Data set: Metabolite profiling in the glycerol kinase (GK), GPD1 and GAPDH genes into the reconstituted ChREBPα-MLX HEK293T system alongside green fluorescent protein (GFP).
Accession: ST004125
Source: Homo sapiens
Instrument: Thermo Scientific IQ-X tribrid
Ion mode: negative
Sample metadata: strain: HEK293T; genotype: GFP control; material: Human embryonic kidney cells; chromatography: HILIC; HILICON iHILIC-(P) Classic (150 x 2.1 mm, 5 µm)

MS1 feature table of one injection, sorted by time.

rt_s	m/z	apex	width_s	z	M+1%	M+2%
898	124.002	1.7e4	21	-	-	-
898	83.724	1.7e4	14	-	-	-
898	468.855	1.6e4	12	-	-	-
898	165.973	1.6e4	17	-	-	-
898	134.973	1.5e4	24	-	-	-
898	100.217	1.5e4	12	-	-	-
898	812.743	1.5e4	11	-	-	-
898	84.991	1.4e4	23	-	-	-
899	620.783	1.9e5	9	1	15	-
899	673.765	1.7e5	9	1	20	-
899	693.761	1.5e5	9	1	20	-
899	640.779	1.5e5	9	1	19	-
899	726.747	1.3e5	9	1	17	-
899	587.797	1.2e5	9	-	-	-
899	567.801	1.2e5	7	1	13	-
899	746.744	1.1e5	9	1	22	-
899	779.729	9.3e4	7	1	20	-
899	211.953	7.2e4	18	-	-	-
899	799.725	6.8e4	7	1	26	-
899	312.914	5.9e4	10	-	-	-
899	832.711	5.9e4	9	-	-	-
899	852.708	5.2e4	7	-	-	-
899	674.266	4.2e4	6	2	82	-
899	885.694	3.7e4	7	-	-	-
899	162.968	3.6e4	20	-	-	-
899	688.764	3.0e4	9	-	-	-
899	794.728	2.5e4	6	-	-	-
899	905.690	2.4e4	9	-	-	-
899	621.285	2.4e4	10	2	119	-
899	662.774	2.3e4	10	-	-	-
899	661.784	2.3e4	7	-	-	-
899	568.303	2.2e4	10	2	67	-
899	534.815	2.2e4	9	-	-	-
899	694.263	2.2e4	10	-	-	-
899	641.281	2.2e4	9	-	-	-
899	747.246	2.1e4	7	2	118	-
899	356.904	1.9e4	15	-	-	-
899	681.781	1.7e4	6	-	-	-
899	780.231	1.7e4	9	2	109	-
899	355.901	1.7e4	15	-	-	-
901	840.698	1.9e5	9	1	17	-
901	648.766	1.1e5	7	1	22	-
901	701.748	1.1e5	7	1	27	-
901	754.731	7.0e4	7	-	-	-
901	787.717	6.5e4	7	-	-	-
901	461.837	6.4e4	9	-	-	-
901	356.374	6.0e4	10	-	-	-
901	409.356	4.7e4	10	-	-	-
901	807.713	4.4e4	6	-	-	-
901	774.727	4.2e4	9	-	-	-
901	946.662	2.5e4	7	-	-	-
901	880.691	2.3e4	7	-	-	-
901	319.935	1.7e4	15	-	-	-
901	318.915	1.5e4	17	-	-	-
902	734.734	2.0e5	7	1	14	-
902	681.752	1.1e5	7	1	29	-
902	415.858	9.5e4	10	-	-	-
902	575.788	8.7e4	7	-	-	-
902	668.762	7.2e4	10	-	-	-
902	595.784	6.9e4	9	-	-	-
902	481.829	6.8e4	10	-	-	-
902	498.845	5.9e4	10	-	-	-
902	795.703	4.7e4	7	-	-	-
902	81.991	4.5e4	22	-	-	-
902	521.822	3.9e4	9	-	-	-
902	538.837	3.8e4	10	-	-	-
902	376.371	3.6e4	9	-	-	-
902	670.761	3.0e4	7	-	-	-
902	106.986	2.8e4	23	-	-	-
902	465.835	2.5e4	9	-	-	-
902	505.827	2.5e4	7	-	-	-
902	629.272	2.2e4	6	-	-	-
902	384.358	2.1e4	6	-	-	-
902	496.826	1.9e4	7	-	-	-
902	122.964	1.8e4	10	-	-	-
904	383.856	2.1e5	9	1	20	-
904	342.883	1.4e5	13	-	-	-
904	750.708	1.4e5	7	-	-	-
904	856.672	1.2e5	7	-	-	-
904	636.757	1.0e5	9	-	-	-
904	689.739	9.4e4	7	-	-	-
904	603.771	9.2e4	6	-	-	-
904	656.753	7.7e4	7	-	-	-
904	697.726	7.7e4	7	-	-	-
904	432.873	7.6e4	12	-	-	-
904	469.824	7.5e4	7	-	-	-
904	709.735	7.4e4	7	-	-	-
904	742.721	7.1e4	7	-	-	-
904	583.775	7.1e4	6	-	-	-
904	717.722	6.5e4	6	-	-	-
904	359.870	5.8e4	10	-	-	-
904	684.736	5.4e4	9	-	-	-
904	762.717	5.0e4	6	-	-	-
904	803.691	3.7e4	6	-	-	-
904	417.343	3.6e4	6	-	-	-
904	554.811	3.2e4	12	-	-	-
904	790.700	3.2e4	7	-	-	-
904	500.824	2.9e4	12	-	-	-
904	604.809	2.2e4	10	-	-	-
904	399.863	1.8e4	6	-	-	-
905	578.772	2.1e5	9	-	-	-
905	284.898	2.1e5	12	-	-	-
905	309.893	1.7e5	10	-	-	-
905	326.909	1.1e5	12	-	-	-
905	766.682	1.1e5	7	1	28	-
905	293.899	9.6e4	10	-	-	-
905	392.881	8.9e4	12	-	-	-
905	652.731	8.4e4	7	-	-	-
905	477.811	8.3e4	7	-	-	-
905	872.646	8.2e4	6	-	-	-
905	611.758	8.1e4	7	1	33	-
905	591.762	7.7e4	6	1	33	-
905	705.713	7.1e4	6	-	-	-
905	664.740	6.7e4	7	-	-	-
905	725.709	6.4e4	6	-	-	-
905	619.745	6.4e4	7	-	-	-
905	758.695	5.8e4	6	-	-	-
905	672.727	5.4e4	6	-	-	-
905	580.771	3.2e4	7	-	-	-
905	364.361	3.1e4	7	-	-	-
905	806.675	2.3e4	6	-	-	-
907	371.847	2.2e5	7	1	24	-
907	269.901	2.1e5	12	-	-	-
907	594.746	1.8e5	7	-	-	-
907	286.916	1.7e5	12	-	-	-
907	660.718	1.7e5	7	1	24	18
907	220.944	1.5e5	13	-	-	-
907	391.841	1.4e5	9	1	24	9
907	431.831	7.9e4	9	-	-	-
907	782.656	7.8e4	7	-	-	-
907	485.798	7.8e4	7	1	28	-
907	288.896	7.6e4	13	-	-	-
907	253.906	6.8e4	10	-	-	-
907	599.749	6.5e4	7	-	-	-
907	448.847	5.6e4	9	-	-	-
907	627.732	5.1e4	6	-	-	-
907	497.803	5.1e4	7	-	-	-
907	700.710	5.1e4	7	-	-	-
907	399.830	5.1e4	7	1	37	-
907	607.736	4.9e4	6	1	47	-
907	514.819	4.5e4	12	-	-	-
907	596.745	3.8e4	9	-	-	-
907	180.932	3.6e4	13	-	-	-
907	888.620	3.4e4	6	-	-	-
907	537.796	3.0e4	7	-	-	-
907	516.797	2.9e4	7	-	-	-
907	272.901	2.6e4	13	-	-	-
907	570.785	2.5e4	7	-	-	-
907	433.317	2.5e4	6	-	-	-
907	481.808	2.5e4	7	-	-	-
907	142.996	2.2e4	22	-	-	-
907	415.837	2.2e4	7	-	-	-
907	741.683	2.2e4	6	-	-	-
907	553.770	2.1e4	6	-	-	-
907	243.921	1.7e4	12	-	-	-
907	285.932	1.5e4	7	-	-	-
907	206.929	1.4e4	12	-	-	-
908	440.803	2.1e5	8	1	34	8
908	676.692	1.4e5	6	1	22	24
908	379.834	1.4e5	7	1	31	-
908	610.720	1.3e5	8	-	-	-
908	325.867	1.2e5	9	-	-	-
908	203.929	1.0e5	12	-	-	-
908	556.752	7.1e4	7	-	-	-
908	798.630	6.9e4	8	-	-	-
908	493.785	6.4e4	7	1	36	-
908	668.705	6.0e4	6	-	-	-
908	501.772	5.8e4	6	-	-	-
908	375.844	5.4e4	7	-	-	-
908	447.806	5.3e4	8	-	-	-
908	309.873	5.3e4	9	-	-	-
908	684.679	5.1e4	6	-	-	-
908	187.934	5.0e4	13	-	-	-
908	635.718	4.8e4	7	-	-	-
908	532.772	4.7e4	8	-	-	-
908	300.872	4.2e4	9	-	-	-
908	530.793	4.2e4	7	-	-	-
908	716.684	4.2e4	7	-	-	-
908	612.718	4.0e4	8	-	-	-
908	464.821	3.7e4	9	-	-	-
908	513.777	3.4e4	9	-	-	-
908	125.981	2.4e4	19	-	-	-
908	497.782	1.8e4	8	-	-	-
910	285.875	1.5e5	11	-	-	-
910	180.952	1.2e5	15	-	-	-
910	302.890	1.2e5	15	-	-	-
910	304.870	1.1e5	11	-	-	-
910	692.666	1.0e5	6	-	-	-
910	626.694	9.7e4	8	-	-	-
910	156.952	8.7e4	14	-	-	-
910	200.942	8.5e4	12	-	-	-
910	407.814	7.0e4	9	-	-	-
910	358.857	6.8e4	12	-	-	-
910	572.726	6.6e4	8	-	-	-
910	387.821	6.0e4	8	1	33	-
910	548.746	5.5e4	8	-	-	-
910	269.880	5.5e4	9	-	-	-
910	814.604	5.1e4	6	-	-	-
910	163.937	4.8e4	15	-	-	-
910	628.692	3.9e4	8	-	-	-
910	509.759	3.7e4	6	-	-	-
910	694.665	3.4e4	6	-	-	-
910	732.658	3.3e4	6	-	-	-
910	395.808	3.2e4	6	-	-	-
910	391.818	3.2e4	9	-	-	-
910	529.751	2.9e4	8	-	-	-
910	700.653	2.8e4	6	-	-	-
910	546.767	2.7e4	8	-	-	-
910	517.746	2.7e4	5	-	-	-
910	748.633	2.6e4	6	-	-	-
910	816.602	2.4e4	6	-	-	-
910	426.807	2.3e4	8	-	-	-
910	287.873	2.0e4	11	-	-	-
910	586.759	1.9e4	6	-	-	-
910	431.811	1.9e4	8	-	-	-
910	198.963	1.6e4	11	-	-	-
910	513.756	1.5e4	8	-	-	-
910	426.827	1.4e4	6	-	-	-
911	520.730	2.0e5	8	-	-	-
911	586.702	1.9e5	9	-	-	-
911	456.777	8.5e4	9	1	49	16
911	708.640	8.4e4	6	1	26	41
911	194.908	8.0e4	11	-	-	-
911	341.841	7.7e4	9	-	-	-
911	588.700	7.4e4	8	-	-	-
911	522.728	7.2e4	8	-	-	-
911	236.918	7.1e4	11	-	-	-
911	642.668	6.7e4	8	-	-	-
911	564.720	5.7e4	8	-	-	-
911	423.787	4.5e4	9	-	-	-
911	830.578	4.2e4	6	-	-	-
911	442.781	3.9e4	9	-	-	-
911	219.903	3.7e4	12	-	-	-
911	463.779	3.7e4	9	-	-	-
911	644.666	3.1e4	8	-	-	-
911	325.846	3.1e4	9	-	-	-
911	686.658	3.0e4	6	-	-	-
911	480.795	2.9e4	9	-	-	-
911	846.552	2.6e4	6	-	-	-
911	832.577	2.5e4	6	-	-	-
911	566.718	2.3e4	8	-	-	-
911	116.954	2.2e4	9	-	-	-
911	288.875	2.1e4	11	-	-	-
911	848.550	2.0e4	6	-	-	-
911	562.741	1.9e4	8	-	-	-
911	404.826	1.8e4	6	-	-	-
911	764.606	1.8e4	6	-	-	-
911	306.868	1.7e4	11	-	-	-
911	447.785	1.6e4	8	-	-	-
911	425.785	1.5e4	8	-	-	-
911	260.863	1.5e4	9	-	-	-
911	655.658	1.4e4	6	-	-	-
911	688.656	1.4e4	6	-	-	-
913	602.676	1.5e5	9	-	-	-
913	536.704	1.2e5	9	-	-	-
913	301.849	8.8e4	11	-	-	-
913	318.864	8.1e4	9	-	-	-
913	604.674	6.9e4	9	-	-	-
913	724.614	5.9e4	6	-	-	-
913	158.970	5.0e4	14	-	-	-
913	658.642	4.2e4	8	-	-	-
913	374.831	4.1e4	9	-	-	-
913	139.975	3.9e4	17	-	-	-
913	740.588	3.7e4	8	-	-	-
913	298.861	3.2e4	9	-	-	-
913	726.612	3.1e4	6	-	-	-
913	472.750	2.8e4	8	-	-	-
913	282.888	2.5e4	9	-	-	-
913	660.640	2.5e4	8	-	-	-
913	702.632	2.5e4	8	-	-	-
913	496.769	2.5e4	8	-	-	-
913	141.955	2.5e4	15	-	-	-
913	479.753	2.5e4	8	-	-	-
913	116.955	2.3e4	11	-	-	-
913	862.526	2.1e4	6	-	-	-
913	545.725	2.1e4	6	-	-	-
913	362.796	2.1e4	9	-	-	-
913	484.734	2.0e4	8	-	-	-
913	280.850	1.9e4	9	-	-	-
913	224.883	1.9e4	9	-	-	-
913	578.714	1.9e4	8	-	-	-
913	203.908	1.8e4	11	-	-	-
913	864.525	1.6e4	5	-	-	-
913	407.792	1.6e4	8	-	-	-
913	716.627	1.5e4	6	-	-	-
913	172.926	1.5e4	8	-	-	-
914	496.711	2.2e5	9	1	4	43
914	618.649	1.0e5	9	-	-	-
914	196.926	7.3e4	12	-	-	-
914	114.980	6.5e4	20	-	-	-
914	552.678	6.2e4	9	-	-	-
914	116.963	6.0e4	9	-	-	-
914	580.693	5.8e4	9	-	-	-
914	538.702	5.6e4	9	-	-	-
914	620.648	5.2e4	9	-	-	-
914	357.815	4.8e4	9	-	-	-
914	458.755	4.7e4	11	-	-	-
914	596.667	4.6e4	9	-	-	-
914	322.842	4.5e4	11	-	-	-
914	260.905	4.4e4	14	-	-	-
914	285.854	3.9e4	11	-	-	-
914	317.823	3.5e4	9	-	-	-
914	74.968	3.4e4	12	-	-	-
914	420.800	3.3e4	9	-	-	-
914	554.676	3.2e4	8	-	-	-
914	240.857	3.1e4	11	-	-	-
914	582.692	3.0e4	8	-	-	-
914	252.892	2.7e4	11	-	-	-
914	439.761	2.6e4	9	-	-	-
914	718.606	2.4e4	8	-	-	-
914	341.820	2.2e4	8	-	-	-
914	742.586	2.2e4	8	-	-	-
914	674.616	2.2e4	8	-	-	-
914	756.561	2.1e4	6	-	-	-
914	303.847	1.9e4	9	-	-	-
914	301.828	1.8e4	9	-	-	-
914	500.708	1.7e4	8	-	-	-
914	561.699	1.7e4	6	-	-	-
914	758.560	1.6e4	6	-	-	-
914	418.762	1.6e4	8	-	-	-
914	495.727	1.6e4	6	-	-	-
914	676.614	1.6e4	8	-	-	-
914	878.500	1.4e4	6	-	-	-
916	430.740	1.1e5	9	-	-	-
916	376.771	9.8e4	9	-	-	-
916	512.685	7.5e4	9	-	-	-
916	634.624	5.2e4	9	-	-	-
916	436.774	4.6e4	9	-	-	-
916	432.738	4.5e4	9	-	-	-
916	236.856	4.3e4	8	-	-	-
916	514.683	4.1e4	8	-	-	-
916	474.729	3.6e4	9	-	-	-
916	636.622	3.0e4	8	-	-	-
916	334.838	2.8e4	9	-	-	-
916	598.666	2.8e4	8	-	-	-
916	179.911	2.6e4	12	-	-	-
916	612.641	2.1e4	8	-	-	-
916	568.651	1.7e4	8	-	-	-
916	438.772	1.7e4	9	-	-	-
916	460.754	1.6e4	9	-	-	-
916	296.824	1.6e4	9	-	-	-
916	236.847	1.6e4	9	-	-	-
916	373.789	1.5e4	8	-	-	-
916	390.805	1.4e4	8	-	-	-
917	476.728	1.6e4	8	-	-	-
917	650.597	1.5e4	6	-	-	-
919	116.956	2.6e4	11	-	-	-
920	95.986	2.2e5	19	-	-	-
920	74.968	5.2e4	8	-	-	-
920	97.965	2.6e4	20	-	-	-
920	100.965	2.1e4	19	-	-	-
920	96.977	2.0e4	8	-	-	-
920	97.984	1.7e4	19	-	-	-
920	130.975	1.6e4	14	-	-	-
920	134.926	1.6e4	19	-	-	-
922	116.963	6.2e4	11	-	-	-
922	116.964	4.1e4	10	-	-	-
922	90.936	2.2e4	19	-	-	-
922	116.966	1.7e4	11	-	-	-
925	112.986	7.1e4	11	-	-	-
929	96.977	2.9e4	8	-	-	-
933	134.047	1.6e5	18	-	-	-
933	130.087	9.9e4	161	-	-	-
935	224.165	3.9e4	161	-	-	-
935	115.004	1.6e4	21	-	-	-
937	97.029	1.7e4	166	-	-	-
938	112.986	7.6e4	33	-	-	-
938	145.098	2.5e4	163	-	-	-
940	126.031	5.2e4	31	-	-	-
940	96.977	3.5e4	26	-	-	-
940	114.902	2.2e4	161	-	-	-
942	78.959	2.2e4	160	-	-	-
942	448.789	1.9e4	29	-	-	-
942	124.007	1.9e4	8	-	-	-
942	181.072	1.8e4	161	-	-	-
943	166.957	1.4e5	7	-	-	-
943	188.939	1.0e5	7	-	-	-
943	162.960	8.5e4	7	-	-	-
943	244.906	8.0e4	8	-	-	-
943	228.932	7.1e4	7	-	-	-
943	103.999	6.0e4	7	-	-	-
943	310.877	4.2e4	8	-	-	-
943	350.870	2.8e4	7	-	-	-
943	132.868	2.7e4	8	-	-	-
943	366.844	2.5e4	15	-	-	-
943	134.865	2.0e4	7	-	-	-
943	334.896	2.0e4	10	-	-	-
943	294.903	1.9e4	10	-	-	-
943	432.815	1.8e4	11	-	-	-
943	416.841	1.7e4	8	-	-	-
943	184.968	1.6e4	11	-	-	-
943	140.978	1.5e4	7	-	-	-
943	268.924	1.4e4	10	-	-	-
947	101.024	7.8e4	29	-	-	-
948	134.047	1.6e5	18	-	-	-
955	125.024	2.1e4	163	-	-	-
958	88.040	2.1e5	70	-	-	-
958	101.024	8.0e4	10	-	-	-
961	115.004	1.6e4	21	-	-	-
963	162.960	4.2e4	8	-	-	-
